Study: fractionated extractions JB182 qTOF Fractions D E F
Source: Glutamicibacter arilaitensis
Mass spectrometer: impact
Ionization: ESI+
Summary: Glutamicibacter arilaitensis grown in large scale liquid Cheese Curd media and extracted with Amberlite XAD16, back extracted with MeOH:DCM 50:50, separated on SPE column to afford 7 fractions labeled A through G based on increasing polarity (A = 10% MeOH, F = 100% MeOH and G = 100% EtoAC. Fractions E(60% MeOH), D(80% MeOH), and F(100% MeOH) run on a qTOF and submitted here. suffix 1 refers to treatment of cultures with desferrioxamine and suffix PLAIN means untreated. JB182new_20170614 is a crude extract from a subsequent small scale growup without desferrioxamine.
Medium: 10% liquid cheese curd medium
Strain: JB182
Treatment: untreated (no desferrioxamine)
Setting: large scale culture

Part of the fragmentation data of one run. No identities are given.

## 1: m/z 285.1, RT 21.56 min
strong (>30%): 201.1 215.2 223.1 224.9 237.0 240.2 247.1 265.1 266.2 267.1
medium (5-30%): 213.0 220.8 228.9 231.1 241.1 248.4 257.2 268.2

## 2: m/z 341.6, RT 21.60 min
strong (>30%): 285.2
medium (5-30%): 201.1 219.1 229.1 243.2 249.1 266.1 267.2 294.1 295.4 308.3 321.4 322.5
weak (<5%): 210.1 254.0 257.0 258.3 303.7

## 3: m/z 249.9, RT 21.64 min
strong (>30%): 203.1 231.1 233.1
medium (5-30%): 204.8 213.3 230.2 231.9
weak (<5%): 202.1 234.0 238.8

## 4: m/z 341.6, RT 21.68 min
strong (>30%): 267.2 285.3 311.2
medium (5-30%): 207.2 208.9 211.1 214.7 255.2 283.1 286.2 303.0 304.6 321.1 323.2 331.4
weak (<5%): 229.1 243.1 306.4

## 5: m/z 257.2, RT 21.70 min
strong (>30%): 201.1 228.1 237.1 238.0 239.3
medium (5-30%): 207.1 209.4 211.1 213.2 214.0 215.3 219.2 227.1 240.2 240.8 241.8 242.7 257.2

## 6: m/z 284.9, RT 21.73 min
strong (>30%): 201.2 215.3 241.2 265.1 268.4 285.2
medium (5-30%): 223.1 229.1 231.3 242.1 243.2 250.9 255.3 257.3 264.1 266.9 271.1 279.9

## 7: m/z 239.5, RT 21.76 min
strong (>30%): 209.1 219.1 221.0
medium (5-30%): 203.1 207.0 210.1 220.2 221.7
weak (<5%): 201.2 222.1 223.0 225.8 229.1

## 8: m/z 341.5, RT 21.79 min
strong (>30%): 267.2 285.3
medium (5-30%): 209.1 220.0 228.5 249.2 270.8 277.1 286.2 296.1 303.2 306.3 306.8 321.2 323.1 325.2 326.3
weak (<5%): 311.7

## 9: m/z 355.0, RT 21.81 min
strong (>30%): 313.3 331.3 332.0 332.5
medium (5-30%): 295.3 313.8 315.0 329.4 333.0 333.6 334.1
weak (<5%): 282.1 334.9 335.4 336.0 337.2 338.8 349.2

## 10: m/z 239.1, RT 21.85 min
strong (>30%): 209.1 221.1
medium (5-30%): 201.1 203.0 210.1 219.0 223.0
weak (<5%): 202.1 211.1 227.2

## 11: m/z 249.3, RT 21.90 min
strong (>30%): 229.2 231.0
medium (5-30%): 203.1 211.2 213.1 219.2 221.1 230.2 233.1 235.0
weak (<5%): 201.1 202.1 206.0 220.1 227.1 232.2

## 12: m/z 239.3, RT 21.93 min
strong (>30%): 209.0 221.1
medium (5-30%): 207.0 207.8 219.2 220.2
weak (<5%): 201.1 204.0 205.0 210.1 222.1 236.9 237.3

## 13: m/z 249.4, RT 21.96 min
strong (>30%): 229.2 231.0 232.1
medium (5-30%): 205.0 207.1 213.0 222.0 230.1 232.9
weak (<5%): 201.1 203.1 219.1

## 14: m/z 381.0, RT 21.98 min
strong (>30%): 230.0 331.3 346.3 360.3 365.4 368.3
medium (5-30%): 223.0 333.2 341.5 347.0 363.6 364.0 364.7

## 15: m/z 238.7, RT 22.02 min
strong (>30%): 209.0
medium (5-30%): 210.1 211.2 219.0 220.1 221.2 226.9
weak (<5%): 201.1 203.1 219.4 222.1

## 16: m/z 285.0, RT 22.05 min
strong (>30%): 201.2 207.1 209.0 220.3 247.2 256.1 257.2 265.2 266.1 272.9 284.7 285.3
medium (5-30%): 206.3 224.0 225.2 240.2 241.2 255.2

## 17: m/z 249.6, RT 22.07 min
strong (>30%): 231.1
medium (5-30%): 203.2 207.1 213.1 221.1 229.0 230.1 232.2 233.4
weak (<5%): 214.0 217.1

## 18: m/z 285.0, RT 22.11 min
strong (>30%): 215.1 240.2 243.1 247.2 265.2 267.2
medium (5-30%): 201.1 201.9 209.3 223.0 225.4 227.0 248.0 256.1 263.1 271.2 271.6 282.9

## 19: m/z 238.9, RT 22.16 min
strong (>30%): 209.1
medium (5-30%): 203.2 210.1 219.1 220.1 221.0
weak (<5%): 207.1 223.2

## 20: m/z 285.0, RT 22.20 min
strong (>30%): 201.1 215.1 247.1 265.3 266.0 267.1
medium (5-30%): 205.3 209.0 214.0 219.2 227.1 229.1 240.1 241.2 243.1 254.3 270.9 285.3

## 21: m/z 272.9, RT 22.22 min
strong (>30%): 201.0 215.0 217.0 228.9 241.2 253.1 254.2 255.1
medium (5-30%): 211.1 213.2 231.0 237.2 240.3 243.2 256.0 264.9 270.1 270.9

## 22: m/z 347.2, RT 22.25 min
strong (>30%): 224.8 231.0 292.2 313.3 327.2 329.4 331.3 340.9 343.1
medium (5-30%): 239.8 314.2 317.6 333.8 334.8 335.3
weak (<5%): 225.3 289.1 315.2

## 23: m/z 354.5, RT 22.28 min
strong (>30%): 313.3 331.3 331.9 332.4
medium (5-30%): 313.9 314.4 315.1 329.4 333.1 333.5 334.2 335.1
weak (<5%): 209.2 295.2 311.1 315.9 316.3 341.1

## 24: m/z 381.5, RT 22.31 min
strong (>30%): 215.1 341.3 359.7
medium (5-30%): 245.3 247.0 271.3 321.1 325.4 333.1 335.3 345.2 360.2 362.4 363.3 364.9 371.7
weak (<5%): 346.2 364.0

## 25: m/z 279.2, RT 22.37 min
strong (>30%): 201.0 219.0
medium (5-30%): 207.1 219.9 235.1 243.2 259.1 260.1 261.0
weak (<5%): 202.1 203.0 215.0 220.9 231.0 247.2 262.0

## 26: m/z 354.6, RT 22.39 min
strong (>30%): 313.3 331.4 332.1 332.7
medium (5-30%): 295.3 314.2 315.3 329.4 333.2 333.7 335.1
weak (<5%): 251.2 316.2 330.2 334.4 336.3 338.1 354.9

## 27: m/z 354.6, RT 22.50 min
strong (>30%): 331.3
medium (5-30%): 295.4 313.4 314.1 315.2 330.2 332.2 332.9 333.8
weak (<5%): 314.5 328.7 329.6 335.2 354.4

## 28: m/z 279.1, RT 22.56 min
strong (>30%): 219.0 221.0
medium (5-30%): 201.0 217.2 231.1 233.1 241.4 259.2 261.1
weak (<5%): 204.7 206.9 220.0 229.9 232.2 235.1 247.0 249.1 262.3

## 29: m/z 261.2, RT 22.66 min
strong (>30%): 241.2 243.0 244.2
medium (5-30%): 203.0 204.0 204.9 214.2 215.2 217.1 223.0 230.0 242.2 248.4 260.9
weak (<5%): 201.0 228.1

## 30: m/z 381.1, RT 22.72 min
strong (>30%): 254.1 361.3 363.2 369.0
medium (5-30%): 315.2 322.3 331.7 335.2 344.0 346.9 363.9 365.4 365.7
weak (<5%): 359.6 372.1

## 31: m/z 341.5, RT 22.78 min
strong (>30%): 267.2 285.2 326.9
medium (5-30%): 219.0 221.0 229.3 249.1 250.1 267.6 268.2 273.2 281.1 284.1 286.4 296.0 304.2 321.2 322.1

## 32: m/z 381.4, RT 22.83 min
strong (>30%): 210.2 260.1 363.0
medium (5-30%): 207.0 256.5 262.0 266.9 273.1 335.3 339.4 341.1 341.7 343.3 344.4 361.9 363.4 364.2

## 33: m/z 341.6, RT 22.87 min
strong (>30%): 267.2 285.2 303.2 323.0 328.7
medium (5-30%): 201.0 205.1 215.3 251.2 265.3 268.4 282.0 283.2 305.2 311.1 313.9 321.2 329.5

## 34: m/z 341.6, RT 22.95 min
strong (>30%): 285.2
medium (5-30%): 201.1 221.2 247.1 249.2 267.2 303.4 304.2 321.3 329.5 330.0
weak (<5%): 212.2 219.1 237.2 240.1 263.1 297.1 341.2

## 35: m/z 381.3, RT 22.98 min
strong (>30%): 223.1 310.2 311.6 336.4 363.1 370.2
medium (5-30%): 232.0 240.0 318.7 321.1 342.5 359.3 362.2
weak (<5%): 217.1 361.4

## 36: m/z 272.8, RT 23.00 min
strong (>30%): 239.2 240.2 253.0 254.1 255.1
medium (5-30%): 201.1 203.1 204.1 211.1 215.0 219.0 241.2 243.0 245.2 259.0
weak (<5%): 217.1 261.0 272.5

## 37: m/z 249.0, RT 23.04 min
strong (>30%): 201.1 205.1 213.1 229.0 231.1
medium (5-30%): 203.2 212.1 218.9 230.2 232.1
weak (<5%): 227.9 247.2

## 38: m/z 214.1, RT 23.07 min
strong (>30%): 201.2

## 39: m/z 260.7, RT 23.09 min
strong (>30%): 201.0 203.9 213.0 217.4 219.2 229.9 230.4 239.7 240.3 241.1 243.0
medium (5-30%): 215.0 222.9 227.0 231.0 242.0 259.0
weak (<5%): 217.9

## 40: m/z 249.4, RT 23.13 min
strong (>30%): 201.1 205.0 207.2 213.1 229.1 231.1 232.1
medium (5-30%): 202.9 206.0 221.0 230.0 244.3
weak (<5%): 203.4 246.8

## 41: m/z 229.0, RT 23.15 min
strong (>30%): 209.1 211.1 212.1 229.2
medium (5-30%): 200.7 201.2 210.2 213.0 218.8 227.1

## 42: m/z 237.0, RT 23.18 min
strong (>30%): 209.0 219.0
medium (5-30%): 207.1 209.8
weak (<5%): 201.1 217.2 218.1

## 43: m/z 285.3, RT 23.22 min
strong (>30%): 215.2 243.2 265.1 267.0
medium (5-30%): 201.2 209.0 212.9 216.3 219.0 227.0 229.2 233.1 240.1 247.0 248.1 258.2 268.1 285.3

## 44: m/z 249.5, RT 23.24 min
strong (>30%): 231.1
medium (5-30%): 200.0 200.9 202.0 202.9 213.0 230.1
weak (<5%): 232.1 233.1

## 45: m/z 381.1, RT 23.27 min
strong (>30%): 222.8 251.3 290.9 350.4 362.1 363.1
medium (5-30%): 208.9 217.9 244.9 325.1 336.2 338.5 341.3 342.2 351.8 363.4 364.4
weak (<5%): 348.1

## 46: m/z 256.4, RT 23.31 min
strong (>30%): 200.1 212.1 213.9 219.2 221.1 225.0 226.1 227.5 236.2 237.2 239.2 240.1
medium (5-30%): 207.1 211.0 214.3 224.2 238.2 246.0

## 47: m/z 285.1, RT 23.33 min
strong (>30%): 201.1 265.1 285.2
medium (5-30%): 209.1 215.1 225.0 240.1 243.2 247.2 248.2 251.1 266.1 267.1 268.3 271.0
weak (<5%): 227.2 239.1 241.1

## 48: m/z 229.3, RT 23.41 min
strong (>30%): 209.1 229.1
medium (5-30%): 200.1 201.0 202.0 209.4 210.1 211.1 212.0 213.2
weak (<5%): 212.5

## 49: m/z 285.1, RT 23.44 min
strong (>30%): 265.2 266.2 267.2
medium (5-30%): 201.1 205.2 209.1 215.2 219.0 225.3 227.0 229.3 238.6 243.3 247.1 248.0 248.9 254.3 285.0

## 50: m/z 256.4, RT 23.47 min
strong (>30%): 200.2 201.0 219.2 220.9 227.1 236.1 237.2
medium (5-30%): 211.1 223.0 241.2

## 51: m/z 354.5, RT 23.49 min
strong (>30%): 331.3 332.2
medium (5-30%): 313.4 313.9 314.4 315.0 329.5 332.8 333.3 333.7 335.2
weak (<5%): 295.3 315.4 318.0 334.2 335.7 354.4

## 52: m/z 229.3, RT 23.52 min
strong (>30%): 209.1 211.1
medium (5-30%): 201.2 210.0 211.8 213.1 229.3
weak (<5%): 217.0

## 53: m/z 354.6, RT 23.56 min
strong (>30%): 313.3 331.3 332.0
medium (5-30%): 314.2 329.5 332.5 333.1 334.3
weak (<5%): 295.4 314.6 334.8 335.4 336.3

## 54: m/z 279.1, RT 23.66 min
strong (>30%): 219.0 219.9
medium (5-30%): 201.0 202.6 221.1 243.1 251.1 259.0 261.1
weak (<5%): 204.1 205.1 209.6 222.1 223.0 231.8 237.1 247.2 262.1

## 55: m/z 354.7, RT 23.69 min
strong (>30%): 313.4 331.4 332.2
medium (5-30%): 295.3 314.4 315.1 332.6 333.1 333.8
weak (<5%): 290.9 296.4 315.6 329.5 334.3 335.1 335.8 336.4 351.8

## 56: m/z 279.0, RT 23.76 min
strong (>30%): 219.0
medium (5-30%): 200.9 219.9 221.1 231.2 243.2 259.1
weak (<5%): 203.1 205.1 217.9 249.1 256.4 261.2

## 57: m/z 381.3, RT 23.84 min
strong (>30%): 317.0 360.7 363.2 379.7
medium (5-30%): 206.9 245.2 315.3 316.4 335.3 336.2 341.0 359.2 361.3 363.4 364.9 369.7 373.6 379.1

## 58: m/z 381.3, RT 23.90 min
strong (>30%): 245.5 321.0 343.3 359.4 362.4 363.1 365.0
medium (5-30%): 210.8 212.9 254.9 327.2 365.8

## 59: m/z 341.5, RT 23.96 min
strong (>30%): 249.2 267.1 285.3 321.3
medium (5-30%): 215.2 227.1 239.1 247.2 265.0 283.3 286.3 303.3 304.4 306.1 309.8 322.6 323.1 329.1

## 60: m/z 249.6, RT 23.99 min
strong (>30%): 204.9 206.8 230.0 231.2 232.1
medium (5-30%): 203.3 207.3 212.9 215.0 217.1 220.1 235.9
weak (<5%): 208.9

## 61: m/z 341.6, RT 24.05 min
strong (>30%): 267.2 285.2
medium (5-30%): 227.1 250.3 255.2 265.3 266.5 286.5 303.3 307.8 321.2 322.4 329.0
weak (<5%): 220.2 233.1 298.3 329.6 332.0

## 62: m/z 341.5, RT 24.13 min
strong (>30%): 215.0 249.0 267.1 285.2 321.4
medium (5-30%): 201.2 209.0 212.3 218.9 226.3 229.3 262.2 266.2 283.1 286.1 312.6 325.2 338.1

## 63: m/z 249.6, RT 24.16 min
strong (>30%): 231.1
medium (5-30%): 203.1 207.2 220.9 229.1 231.9 238.1
weak (<5%): 206.0 215.4 218.8 233.2

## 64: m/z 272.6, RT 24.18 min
strong (>30%): 211.1 240.4 252.3 253.1 254.2 255.0 259.2
medium (5-30%): 201.1 203.1 205.2 214.9 219.3 226.1 229.1 235.0 238.2 244.0 258.1

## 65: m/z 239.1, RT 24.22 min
strong (>30%): 209.0 219.1 221.1
medium (5-30%): 201.2 203.1 210.0 211.0 220.1
weak (<5%): 202.4 221.5 227.0 239.1

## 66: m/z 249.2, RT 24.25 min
strong (>30%): 220.9 229.0 231.1
medium (5-30%): 203.2 207.0 212.9 216.9 217.9 218.9 230.0 232.1
weak (<5%): 231.5 237.1

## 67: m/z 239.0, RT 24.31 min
strong (>30%): 209.1 219.1 221.1
medium (5-30%): 205.1 209.7 211.0 220.1 224.9
weak (<5%): 201.0 203.2 222.2

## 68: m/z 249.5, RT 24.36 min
strong (>30%): 231.1
medium (5-30%): 203.0 213.0 220.9 229.2 230.1 232.1 247.9
weak (<5%): 203.7 233.0 239.0

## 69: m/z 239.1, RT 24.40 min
strong (>30%): 209.1 219.2 221.1
medium (5-30%): 220.2
weak (<5%): 201.1 203.0 210.1 221.6

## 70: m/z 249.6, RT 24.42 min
strong (>30%): 231.1
medium (5-30%): 202.1 203.1 229.0 229.9
weak (<5%): 207.1 232.2

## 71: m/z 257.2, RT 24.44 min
strong (>30%): 219.2 237.1 238.0 239.0
medium (5-30%): 200.2 201.2 209.0 210.1 215.0 223.0 228.0 240.2
weak (<5%): 229.1 238.4 242.2 257.2

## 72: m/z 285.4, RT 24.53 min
strong (>30%): 247.2 248.1 265.2 266.3
medium (5-30%): 201.1 205.1 206.9 213.1 215.2 227.0 227.9 229.5 240.3 243.1 252.1 267.3 268.3 285.1

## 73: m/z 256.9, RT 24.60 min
strong (>30%): 211.0 213.1 215.0 219.2 237.2 239.0
medium (5-30%): 201.2 202.1 220.2 226.8 236.1 238.1 239.3 240.0 241.1
weak (<5%): 243.2 254.8

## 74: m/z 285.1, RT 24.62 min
strong (>30%): 247.2 265.2
medium (5-30%): 201.1 212.2 215.2 243.1 246.3 248.3 266.2 267.1 271.2 285.4
weak (<5%): 219.3 229.5 240.1 241.1 253.1 254.3
